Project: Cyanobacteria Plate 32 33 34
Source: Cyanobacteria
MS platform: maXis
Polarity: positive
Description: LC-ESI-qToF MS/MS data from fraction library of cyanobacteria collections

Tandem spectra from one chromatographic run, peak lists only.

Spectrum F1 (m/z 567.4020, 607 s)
strong (>30%): 567.401
medium (5-30%): 129.065 133.100 149.128 159.116 161.098 177.126 193.118 255.174 273.186 289.175 291.192 564.594 565.385

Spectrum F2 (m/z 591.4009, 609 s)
strong (>30%): 591.400
medium (5-30%): 275.201 313.177 589.439
weak (<5%): 105.072 147.077 161.130 171.117 175.113 227.165 291.193 301.220 314.180 589.392

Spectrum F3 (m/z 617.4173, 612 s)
strong (>30%): 617.419
medium (5-30%): 133.100 155.084 169.103 188.118 193.122 216.139 227.163 299.201 307.228 315.191 390.246 405.259 615.472

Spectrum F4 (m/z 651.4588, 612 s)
strong (>30%): 649.448 651.459
medium (5-30%): 141.072 249.148 327.232 347.218 348.223 349.127 371.241 372.246 648.448 649.545
weak (<5%): 373.227 581.382

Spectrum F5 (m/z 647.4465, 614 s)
strong (>30%): 369.203 645.412
medium (5-30%): 172.096 247.132 254.100 271.124 323.198 347.212 370.205 371.238 413.269 414.268 504.283 647.444

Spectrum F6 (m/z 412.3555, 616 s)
strong (>30%): 412.355
weak (<5%): 211.144 301.137 394.404 410.468

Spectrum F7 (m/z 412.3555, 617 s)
strong (>30%): 412.356
medium (5-30%): 301.142 410.471
weak (<5%): 268.110 410.370

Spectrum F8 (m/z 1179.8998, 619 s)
strong (>30%): 601.446 602.448
medium (5-30%): 249.147 347.220 603.450
weak (<5%): 227.164 348.223

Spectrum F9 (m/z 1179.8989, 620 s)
strong (>30%): 601.444 602.447
medium (5-30%): 227.164 249.146 347.218 603.453
weak (<5%): 250.146 348.222 596.486 599.430

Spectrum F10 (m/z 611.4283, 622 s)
strong (>30%): 611.427
medium (5-30%): 149.135 157.100 216.139 243.133 261.146 299.202 315.191 333.203 334.206 347.219 361.236 570.418 608.397

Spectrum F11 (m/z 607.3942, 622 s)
strong (>30%): 315.193 569.418 605.393
medium (5-30%): 145.101 147.115 149.095 275.201 293.211 316.197 317.199 570.421 571.423 604.460 607.395

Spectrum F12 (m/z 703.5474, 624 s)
strong (>30%): 703.549
medium (5-30%): 159.120 200.120 208.133 233.173 265.069 351.214 533.849 549.355 562.364 607.392 665.442 700.468 701.477

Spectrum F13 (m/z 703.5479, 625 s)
strong (>30%): 703.546
medium (5-30%): 117.090 205.144 237.164 351.223 433.279 460.304 491.316 605.401 607.402 608.397 665.441 679.453 701.483

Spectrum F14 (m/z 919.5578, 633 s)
strong (>30%): 591.259 592.263 677.295 919.560
medium (5-30%): 476.259 477.260 503.244 531.240 532.243 559.234 560.241 659.285 660.290 678.302

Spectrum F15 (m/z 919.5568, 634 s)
strong (>30%): 591.259 592.262 919.558
medium (5-30%): 476.256 503.241 531.237 532.243 559.232 560.233 593.264 659.286 660.290 677.298 678.300

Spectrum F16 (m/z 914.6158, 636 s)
strong (>30%): 591.261 677.299
medium (5-30%): 173.118 277.196 526.849 607.408 620.407 651.429 659.283 676.289 695.448 767.515 825.549 914.614

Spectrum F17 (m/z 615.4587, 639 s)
strong (>30%): 613.445 615.459
medium (5-30%): 249.145 250.161 263.160 275.210 335.222 337.169 347.218 348.219 361.233
weak (<5%): 149.137 161.135 301.219

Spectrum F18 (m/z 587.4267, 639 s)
strong (>30%): 587.428
medium (5-30%): 95.087 145.100 149.095 273.179 275.196 276.201 301.211 307.221 333.204 347.222 361.236 585.371 585.451

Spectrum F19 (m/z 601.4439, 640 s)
strong (>30%): 601.444
medium (5-30%): 221.113 227.166 247.129 249.148 250.146 345.203 346.214 347.220 348.223 349.236 350.234
weak (<5%): 213.144 599.435

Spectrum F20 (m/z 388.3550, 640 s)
strong (>30%): 388.355
medium (5-30%): 149.020

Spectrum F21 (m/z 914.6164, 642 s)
strong (>30%): 591.259 677.297 911.656 912.662
medium (5-30%): 117.090 143.104 161.116 186.122 205.142 219.163 233.173 587.436 665.446 723.487

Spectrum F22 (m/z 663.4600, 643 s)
strong (>30%): 361.234 663.461
medium (5-30%): 177.127 197.083 263.162 300.192 362.237 379.209 661.478
weak (<5%): 123.118 319.244 325.211 387.249 550.354

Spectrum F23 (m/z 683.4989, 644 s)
strong (>30%): 347.222
medium (5-30%): 147.115 153.056 223.131 238.820 315.193 316.204 348.224 625.442 626.450
weak (<5%): 119.084 143.085 157.100 256.167

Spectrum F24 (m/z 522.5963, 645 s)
strong (>30%): 522.595
medium (5-30%): 264.266

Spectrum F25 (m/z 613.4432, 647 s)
strong (>30%): 613.444
medium (5-30%): 159.116 242.184 263.160 275.204 299.192 361.237 362.237
weak (<5%): 149.130 611.425 611.509

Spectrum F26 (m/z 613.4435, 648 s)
strong (>30%): 613.445
medium (5-30%): 169.102 263.159 275.197 299.198 361.232 362.232 611.419
weak (<5%): 135.114 229.133 277.175 299.244 327.228

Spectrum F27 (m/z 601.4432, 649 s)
strong (>30%): 347.220 601.444
medium (5-30%): 149.090 199.127 212.121 227.167 247.135 249.149 315.195 316.197 348.219 349.230 599.428

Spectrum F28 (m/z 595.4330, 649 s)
strong (>30%): 595.432
medium (5-30%): 227.164 315.194 316.197 593.419
weak (<5%): 131.082 132.089 133.100 141.068 172.093 177.124 275.204 339.191 592.472

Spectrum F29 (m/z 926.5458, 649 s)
strong (>30%): 527.200 542.228 543.227 926.542
medium (5-30%): 143.107 147.101 511.335 528.210 551.238 555.228 613.912 628.263 909.532 923.572

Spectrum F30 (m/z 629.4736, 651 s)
strong (>30%): 627.456 629.473
medium (5-30%): 131.093 161.098 315.191 316.202 347.219 348.225 349.227 375.249 376.249 562.515 626.447 627.548

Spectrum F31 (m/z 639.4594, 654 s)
strong (>30%): 639.461
medium (5-30%): 263.163 361.235 362.240 637.440
weak (<5%): 177.125 219.150 331.223 369.208

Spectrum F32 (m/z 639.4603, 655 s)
strong (>30%): 361.235 639.461
medium (5-30%): 263.162 362.239
weak (<5%): 177.129 242.185 243.183 264.165 275.199 291.156 301.214 363.242 637.445

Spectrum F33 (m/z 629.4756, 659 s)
strong (>30%): 347.220 629.476
medium (5-30%): 249.146 315.191 348.223 371.220 627.460
weak (<5%): 273.148 275.198 277.210 317.209 329.211 349.227 372.223

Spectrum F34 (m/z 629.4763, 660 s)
strong (>30%): 629.477
medium (5-30%): 249.147 347.220 348.223
weak (<5%): 228.167 250.150 273.147 275.201 305.246 315.194 316.193 317.207 371.222 627.461

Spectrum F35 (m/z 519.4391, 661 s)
strong (>30%): 519.440

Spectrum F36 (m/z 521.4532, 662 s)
strong (>30%): 521.454
medium (5-30%): 519.439
weak (<5%): 270.315 445.405

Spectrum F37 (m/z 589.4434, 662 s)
strong (>30%): 589.442
medium (5-30%): 263.164 335.219 336.222 587.423
weak (<5%): 264.163 289.216 299.198 301.220 315.191 587.513

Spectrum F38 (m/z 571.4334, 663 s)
strong (>30%): 571.433
medium (5-30%): 147.115 315.194 317.210 347.222 569.416
weak (<5%): 155.066 161.130 179.105 182.102 313.197 316.198 318.213 319.211

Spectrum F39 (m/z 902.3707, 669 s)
strong (>30%): 117.090 219.158 275.201 315.192 520.246 575.262 606.282 613.400 777.531 818.550 825.543 883.593 886.549 899.674

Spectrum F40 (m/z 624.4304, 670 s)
strong (>30%): 369.202 370.209 624.428
medium (5-30%): 119.085 161.130 227.165 237.163 271.122 347.220 371.205 395.964 558.018 622.029 622.437

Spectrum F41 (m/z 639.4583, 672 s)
strong (>30%): 639.460
medium (5-30%): 241.180 263.159 287.160 363.252 385.236 386.239 636.446
weak (<5%): 159.118 187.105 288.166 353.212 364.257 637.403

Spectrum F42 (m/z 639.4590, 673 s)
strong (>30%): 385.235 639.460
medium (5-30%): 241.179 287.161 363.250 386.238 636.454
weak (<5%): 169.105 242.185 263.159 277.214 361.237 387.243 637.436

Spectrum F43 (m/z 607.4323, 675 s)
strong (>30%): 605.474 607.433
medium (5-30%): 249.146 329.210 349.235 350.239
weak (<5%): 276.208 317.209 330.209 573.443 604.462

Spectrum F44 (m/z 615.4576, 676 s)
strong (>30%): 615.458
medium (5-30%): 263.163 361.234
weak (<5%): 159.123 209.152 219.217 264.167 275.202 289.219 329.206 362.238 369.255 583.424 613.440

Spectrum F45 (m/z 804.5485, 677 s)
strong (>30%): 97.063 144.114 175.133 186.124 233.175 315.192 447.293 505.329 511.841 569.378 621.411 679.460 802.580
medium (5-30%): 724.494

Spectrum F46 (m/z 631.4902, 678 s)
strong (>30%): 631.492
medium (5-30%): 148.120 249.147 347.220 348.224 349.233 350.239 629.474
weak (<5%): 147.115 250.146 316.202 317.207 372.247 628.462

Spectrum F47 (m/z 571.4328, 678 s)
strong (>30%): 571.434
medium (5-30%): 315.193 569.419
weak (<5%): 124.086 143.084 149.096 161.133 255.176 275.203 297.190 316.198 317.198 473.365 568.417

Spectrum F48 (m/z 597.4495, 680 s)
strong (>30%): 597.450
medium (5-30%): 227.167 315.194 316.198
weak (<5%): 107.084 133.101 246.120 247.131 299.196 302.205 337.177 594.419 594.476 595.425

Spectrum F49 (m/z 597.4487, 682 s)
strong (>30%): 597.449
medium (5-30%): 227.167 315.191 347.221 595.433
weak (<5%): 221.130 246.123 316.196 317.199 369.197 499.376 594.419 595.660

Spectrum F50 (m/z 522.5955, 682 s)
strong (>30%): 522.596
medium (5-30%): 270.316

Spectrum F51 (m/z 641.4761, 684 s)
strong (>30%): 361.236 641.476
medium (5-30%): 263.164 303.227 362.237 639.464
weak (<5%): 264.163 363.237

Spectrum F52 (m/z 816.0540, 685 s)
strong (>30%): 816.055
medium (5-30%): 115.075 117.090 233.175 549.361 563.378 608.398 723.483 767.507 781.527 795.532 813.335 813.575 814.311

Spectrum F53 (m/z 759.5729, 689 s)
strong (>30%): 759.575
medium (5-30%): 173.118 175.134 233.170 512.346 549.362 563.379 577.372 593.478 665.468 723.478 737.507 757.544 757.613

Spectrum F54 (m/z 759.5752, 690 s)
strong (>30%): 759.575
medium (5-30%): 169.083 313.197 366.248 439.284 447.299 482.320 489.309 505.336 540.358 613.414 651.423 671.448 755.611

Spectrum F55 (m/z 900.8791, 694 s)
strong (>30%): 575.266 661.302
medium (5-30%): 515.245 576.270 593.277 660.294 662.306 663.309 869.564
weak (<5%): 520.243 531.240 547.270 871.540 886.560

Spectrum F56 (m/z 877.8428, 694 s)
strong (>30%): 665.447 875.862 877.845
medium (5-30%): 115.074 117.091 175.132 433.280 540.349 549.361 562.367 607.400 709.470 723.493 781.526

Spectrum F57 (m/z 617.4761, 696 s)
strong (>30%): 617.476
medium (5-30%): 263.161 361.237 363.252 364.251 615.461
weak (<5%): 111.089 159.117 261.149 264.165 359.222 365.258

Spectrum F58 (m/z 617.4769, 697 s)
strong (>30%): 363.251 617.477
medium (5-30%): 263.162 364.256 615.462
weak (<5%): 123.118 241.180 261.147 264.164 359.220 361.235 362.239 365.256 614.515

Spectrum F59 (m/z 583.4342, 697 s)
strong (>30%): 583.435
medium (5-30%): 329.208 330.210
weak (<5%): 231.137 254.295 260.141 275.202 580.641 581.645

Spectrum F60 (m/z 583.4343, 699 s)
strong (>30%): 583.434
medium (5-30%): 260.142 329.209
weak (<5%): 105.069 231.136 254.283 261.151 276.210 282.317 330.213 492.550 580.635 581.435 581.640

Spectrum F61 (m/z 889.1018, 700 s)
strong (>30%): 887.571
medium (5-30%): 117.091 161.118 201.129 219.159 233.174 491.314 607.401 609.271 679.465 723.489 753.494 767.513 889.112

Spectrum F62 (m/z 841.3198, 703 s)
strong (>30%): 117.091 607.405 665.445 841.326
medium (5-30%): 453.790 563.378 608.404 621.418 651.427 781.527 795.536 838.099 839.101 839.580

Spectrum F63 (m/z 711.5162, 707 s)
strong (>30%): 711.519
medium (5-30%): 621.415
weak (<5%): 157.100 308.261 375.234 433.277 481.307 501.352 505.341 510.319 518.834 549.364 665.445 709.511

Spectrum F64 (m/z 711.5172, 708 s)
strong (>30%): 711.518
weak (<5%): 115.073 175.134 361.257 375.287 389.251 395.248 402.261 433.281 491.322 526.837 546.364 651.418 708.557

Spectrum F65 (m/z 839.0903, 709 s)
strong (>30%): 115.075 117.091 547.362 549.357 593.384 607.404 621.421 665.444 723.485 737.495 767.510 781.526 837.576 839.088

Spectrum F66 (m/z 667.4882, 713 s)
strong (>30%): 667.488
medium (5-30%): 115.073 175.133 269.247 385.233 664.458 665.452 665.475
weak (<5%): 117.093 386.245 563.369

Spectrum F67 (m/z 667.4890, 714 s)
strong (>30%): 385.235 667.489
medium (5-30%): 223.814 287.159 372.248 386.239 430.283 665.458

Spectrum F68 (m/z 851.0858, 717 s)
strong (>30%): 161.117 447.289 491.315 549.361 563.376 651.428 665.444 679.464 723.485 781.527 816.051 851.097
medium (5-30%): 117.094 175.136

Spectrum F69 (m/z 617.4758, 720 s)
strong (>30%): 361.236 617.477
medium (5-30%): 263.162 362.238
weak (<5%): 119.083 121.060 133.101 135.114 209.148 241.180 264.167 291.155 363.242 615.461

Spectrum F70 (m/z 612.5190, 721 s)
strong (>30%): 241.179
medium (5-30%): 135.115 177.128 201.129 209.155 242.183 257.252 289.218 307.232 321.246 322.239 361.234 609.457 610.445

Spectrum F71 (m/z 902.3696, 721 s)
strong (>30%): 117.091 179.115 491.315 520.250 575.264 606.282 607.284 607.401 661.310 709.471 898.601
medium (5-30%): 519.243 899.872 900.654

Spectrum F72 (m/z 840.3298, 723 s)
strong (>30%): 117.092 447.293 491.320 549.363 563.372 598.391 621.420 665.443 723.487 767.511 781.531 825.558 837.558 840.334

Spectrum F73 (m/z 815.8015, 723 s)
strong (>30%): 117.091 781.530 815.807
medium (5-30%): 99.081 175.133 429.281 505.332 563.376 598.399 621.420 709.463 723.494 813.582 814.219

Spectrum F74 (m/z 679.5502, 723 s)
strong (>30%): 679.547
medium (5-30%): 375.230 389.259 549.355 621.411 677.437
weak (<5%): 277.178 317.190 372.226 495.252 563.374 677.513

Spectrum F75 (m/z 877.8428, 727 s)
strong (>30%): 877.848
medium (5-30%): 117.091 389.250 447.289 491.322 562.370 607.401 665.443 679.458 723.484 737.503 811.538 839.570 874.345

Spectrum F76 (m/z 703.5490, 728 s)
strong (>30%): 703.550
medium (5-30%): 460.301 482.322 540.353 562.379 591.885 613.411 621.424 642.422 649.426 662.444 665.445 679.457 700.449

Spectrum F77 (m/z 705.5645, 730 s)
strong (>30%): 705.565
medium (5-30%): 703.544
weak (<5%): 241.139 283.261 357.229 389.251 491.319 504.324 540.354 549.360 555.355 605.899 607.401 622.419

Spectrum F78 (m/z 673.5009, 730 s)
strong (>30%): 673.501
medium (5-30%): 391.242 671.485
weak (<5%): 243.101 257.152 419.276 447.293 511.383 517.458 555.408 611.474 621.422 666.440 670.456

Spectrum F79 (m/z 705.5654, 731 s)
strong (>30%): 705.565
weak (<5%): 117.088 155.073 173.083 453.301 475.304 505.323 533.849 540.859 549.365 563.365 621.419 665.451 703.551

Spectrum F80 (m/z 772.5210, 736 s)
strong (>30%): 705.562 706.566 772.520
medium (5-30%): 115.072 291.214 467.276 468.284 549.365 562.361 563.384 607.406 621.414 627.422 679.471

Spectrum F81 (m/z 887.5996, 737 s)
strong (>30%): 97.066 117.091 473.300 505.329 575.263 576.271 594.283 609.273 610.275 705.560 782.548 867.096 883.614 885.564

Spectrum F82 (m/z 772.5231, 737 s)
strong (>30%): 467.279 705.565 706.568 772.522
medium (5-30%): 113.058 186.119 215.140 491.318 549.356 561.355 591.391 607.410 707.569 723.482

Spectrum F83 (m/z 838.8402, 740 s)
strong (>30%): 115.075 117.091 175.133 447.295 505.334 563.377 607.406 621.421 665.450 709.469 723.489 737.502 767.513 781.530

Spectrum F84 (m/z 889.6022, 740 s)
strong (>30%): 575.263 887.569
medium (5-30%): 115.074 173.116 179.114 357.215 515.245 576.266 607.404 609.269 869.565 885.615 886.565 887.872

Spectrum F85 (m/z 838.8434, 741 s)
strong (>30%): 115.077 117.092 175.132 563.377 607.408 621.422 665.445 679.464 723.494 737.502 781.530 782.530 825.564 838.853

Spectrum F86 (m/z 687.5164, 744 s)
strong (>30%): 687.516
medium (5-30%): 685.431
weak (<5%): 115.075 306.254 363.264 365.278 424.266 482.305 489.299 503.340 619.483 633.417 648.916 671.441

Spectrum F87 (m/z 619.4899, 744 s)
strong (>30%): 619.489
medium (5-30%): 263.162 264.164 363.249 364.255 616.474 617.476
weak (<5%): 361.242 365.267 540.011

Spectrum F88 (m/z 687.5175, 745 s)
strong (>30%): 687.517
weak (<5%): 137.132 155.072 369.274 475.296 548.343 575.390 621.420 676.708 684.534 685.438

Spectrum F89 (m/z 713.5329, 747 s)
strong (>30%): 713.533
weak (<5%): 97.077 173.118 310.281 377.257 413.229 447.292 453.793 546.351 563.383 710.570 711.419 711.475 711.520

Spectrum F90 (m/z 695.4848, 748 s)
strong (>30%): 695.485
medium (5-30%): 194.145 389.252 391.241 446.291 460.295 467.276 468.289 505.328 517.828 518.846 547.353 665.454 693.445

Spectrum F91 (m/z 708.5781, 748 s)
strong (>30%): 309.279 705.565 708.576
medium (5-30%): 199.135 233.187 310.281 311.287 475.306 706.568
weak (<5%): 433.269 447.296 460.298 489.333 695.449
